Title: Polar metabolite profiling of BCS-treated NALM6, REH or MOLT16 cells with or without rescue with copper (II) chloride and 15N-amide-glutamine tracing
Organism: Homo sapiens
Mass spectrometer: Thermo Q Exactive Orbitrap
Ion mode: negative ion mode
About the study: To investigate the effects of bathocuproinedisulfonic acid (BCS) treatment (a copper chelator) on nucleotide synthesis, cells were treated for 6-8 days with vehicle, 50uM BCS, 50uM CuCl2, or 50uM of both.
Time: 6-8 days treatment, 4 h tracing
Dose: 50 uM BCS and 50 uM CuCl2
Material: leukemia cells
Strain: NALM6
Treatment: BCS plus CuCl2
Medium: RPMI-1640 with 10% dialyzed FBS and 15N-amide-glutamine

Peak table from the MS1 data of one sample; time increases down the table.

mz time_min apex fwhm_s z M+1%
245.972 6.51 1.2e6 9 - -
230.010 6.51 7.4e5 11 - -
261.949 6.51 6.0e5 7 - -
586.993 6.52 1.4e6 4 - -
394.754 6.52 1.4e6 6 - -
258.000 6.52 1.3e6 9 - -
367.007 6.52 1.3e6 13 - -
416.948 6.52 1.1e6 6 - -
422.997 6.52 1.0e6 7 - -
398.956 6.52 9.9e5 6 - -
428.932 6.52 7.0e5 6 - -
255.234 6.52 4.6e5 12 - -
673.917 6.52 3.6e5 4 - -
381.989 6.52 2.9e5 7 - -
242.982 6.58 3.1e6 6 1 15
245.982 6.58 2.0e6 4 1 10
244.974 6.58 1.6e6 9 - -
230.982 6.58 1.5e6 4 - -
395.173 6.58 1.5e6 3 - -
228.979 6.58 1.2e6 4 - -
427.941 6.58 9.5e5 6 - -
301.012 6.58 8.9e5 6 - -
305.971 6.58 7.7e5 6 - -
278.984 6.58 7.6e5 3 - -
226.009 6.58 6.9e5 9 - -
307.004 6.58 6.6e5 5 - -
226.019 6.58 5.1e5 3 - -
260.969 6.58 4.7e5 3 - -
234.970 6.58 3.7e5 3 - -
410.960 6.58 3.5e5 3 - -
234.034 6.58 3.4e5 6 - -
263.972 6.58 3.3e5 4 - -
292.966 6.58 3.2e5 3 - -
228.997 6.58 3.1e5 3 - -
309.993 6.58 3.1e5 3 - -
270.043 6.58 3.0e5 9 - -
366.971 6.58 2.8e5 2 - -
365.975 6.58 2.6e5 3 - -
306.840 6.58 2.6e5 3 - -
241.975 6.58 2.4e5 3 - -
